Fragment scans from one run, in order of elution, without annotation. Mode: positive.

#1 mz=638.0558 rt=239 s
89.060 [84]
124.082 [37]
133.085 [100]
155.101 [48]
177.114 [70]
199.129 [57]
221.138 [49]
243.154 [61]
265.169 [36]
468.243 [35]

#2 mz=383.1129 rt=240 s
145.027 [6]
153.056 [5]
219.069 [5]
220.094 [5]
293.210 [6]
294.090 [5]
350.081 [9]
380.705 [6]
381.195 [18]
383.114 [100]

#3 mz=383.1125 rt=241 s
124.117 [7]
143.091 [8]
155.067 [15]
192.981 [9]
225.151 [7]
225.198 [7]
334.122 [8]
337.218 [7]
381.276 [8]
383.112 [100]

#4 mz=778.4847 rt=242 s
124.993 [16]
148.078 [17]
155.069 [28]
215.128 [100]
216.132 [16]
217.106 [15]
259.155 [32]
369.152 [15]
569.323 [15]
778.476 [88]

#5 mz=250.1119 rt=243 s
85.066 [7]
134.048 [23]
165.023 [8]
182.052 [56]
183.051 [8]
184.053 [6]
185.138 [6]
194.051 [6]
237.162 [6]
250.111 [100]

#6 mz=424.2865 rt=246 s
121.077 [2]
132.131 [2]
143.087 [2]
198.127 [2]
226.117 [2]
305.141 [2]
406.249 [2]
406.278 [4]
422.273 [3]
424.285 [100]

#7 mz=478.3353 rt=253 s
102.067 [10]
133.092 [15]
167.109 [14]
199.118 [10]
201.038 [11]
217.191 [10]
315.215 [10]
345.223 [14]
476.293 [13]
478.331 [100]

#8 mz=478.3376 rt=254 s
155.101 [8]
161.133 [11]
178.079 [8]
198.170 [12]
299.246 [9]
360.203 [14]
364.249 [8]
464.316 [10]
476.336 [14]
478.331 [100]

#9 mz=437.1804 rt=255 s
85.068 [15]
89.061 [17]
95.088 [16]
175.113 [22]
235.131 [20]
236.132 [15]
377.155 [24]
381.282 [23]
435.207 [14]
437.179 [100]

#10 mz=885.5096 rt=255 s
155.077 [100]
173.080 [59]
205.108 [54]
224.092 [53]
302.100 [54]
343.165 [65]
426.076 [56]
555.604 [61]
636.366 [51]
760.412 [61]

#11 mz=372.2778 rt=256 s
144.103 [11]
158.117 [12]
172.133 [100]
186.146 [8]
187.153 [7]
220.218 [6]
231.098 [8]
252.919 [8]
362.741 [6]
372.273 [11]

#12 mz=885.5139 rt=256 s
173.078 [14]
343.170 [19]
344.164 [19]
440.173 [11]
509.255 [13]
635.350 [23]
636.363 [11]
760.432 [31]
883.496 [20]
885.515 [100]

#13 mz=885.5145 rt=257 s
155.071 [17]
173.082 [11]
343.168 [20]
344.164 [14]
635.293 [10]
635.344 [39]
760.424 [19]
823.012 [10]
883.503 [19]
885.510 [100]

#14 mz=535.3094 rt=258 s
111.078 [11]
121.067 [15]
124.076 [11]
160.063 [15]
341.222 [12]
379.243 [11]
395.221 [12]
451.242 [12]
533.295 [20]
535.307 [100]

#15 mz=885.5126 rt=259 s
141.057 [13]
155.070 [22]
343.171 [47]
377.219 [12]
635.348 [52]
636.347 [18]
760.422 [32]
761.424 [14]
883.497 [17]
885.512 [100]

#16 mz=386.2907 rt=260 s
116.073 [20]
140.142 [18]
158.117 [19]
186.150 [100]
200.168 [75]
212.163 [8]
295.219 [9]
335.233 [8]
384.274 [8]
386.288 [80]

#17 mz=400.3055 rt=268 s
98.059 [11]
130.085 [23]
186.148 [14]
200.166 [45]
201.169 [12]
214.182 [69]
356.990 [12]
398.291 [30]
398.346 [54]
400.304 [100]

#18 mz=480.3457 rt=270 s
117.089 [7]
133.085 [5]
289.197 [6]
415.149 [6]
440.161 [6]
461.212 [6]
477.300 [8]
478.251 [6]
478.335 [29]
480.345 [100]

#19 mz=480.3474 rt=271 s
149.089 [4]
153.090 [4]
185.124 [4]
287.167 [4]
336.230 [5]
395.167 [5]
403.222 [6]
464.310 [6]
478.329 [29]
480.349 [100]

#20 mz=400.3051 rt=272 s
130.083 [16]
172.137 [24]
182.154 [19]
200.166 [73]
201.162 [15]
214.150 [15]
214.180 [85]
262.990 [18]
398.197 [22]
398.345 [100]

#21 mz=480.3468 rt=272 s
121.066 [5]
124.081 [5]
146.096 [5]
182.092 [5]
267.870 [5]
389.278 [5]
466.205 [6]
477.295 [7]
478.332 [24]
480.346 [100]

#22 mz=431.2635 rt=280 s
83.054 [4]
137.046 [68]
137.131 [6]
161.136 [4]
280.144 [4]
413.254 [12]
413.380 [4]
414.263 [9]
429.302 [4]
431.264 [100]

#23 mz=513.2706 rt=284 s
124.083 [9]
239.209 [8]
362.740 [9]
365.150 [10]
407.178 [9]
443.216 [10]
453.216 [11]
461.219 [11]
477.334 [12]
513.269 [100]

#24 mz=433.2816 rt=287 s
119.036 [4]
121.066 [4]
121.103 [6]
133.106 [5]
137.046 [100]
138.050 [5]
139.049 [10]
302.218 [4]
313.202 [5]
433.284 [64]

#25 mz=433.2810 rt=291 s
136.066 [5]
137.047 [100]
138.048 [4]
139.050 [5]
279.234 [5]
413.263 [4]
414.252 [4]
415.267 [16]
431.258 [7]
433.281 [67]

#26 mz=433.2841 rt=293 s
137.046 [48]
139.053 [7]
139.110 [3]
415.274 [18]
416.272 [4]
431.262 [100]
433.280 [38]

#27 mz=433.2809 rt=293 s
137.046 [48]
415.272 [19]
416.274 [4]
431.263 [100]
433.281 [32]

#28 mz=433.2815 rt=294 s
137.046 [41]
415.272 [17]
416.278 [4]
431.262 [100]
433.281 [32]

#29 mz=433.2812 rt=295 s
137.047 [42]
415.271 [13]
416.276 [4]
431.263 [100]
433.282 [32]

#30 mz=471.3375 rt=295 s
171.139 [100]
172.143 [15]
453.307 [12]
454.309 [3]
471.339 [3]

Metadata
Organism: Homo sapiens
Acquired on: maXis
Study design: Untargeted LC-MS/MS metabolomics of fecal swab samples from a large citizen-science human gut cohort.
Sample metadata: extract: 90% ethanol, resuspended in 50% methanol; clinical group: healthy; material: feces
Title: AmericanGut3K dataset
Keywords: Fecal
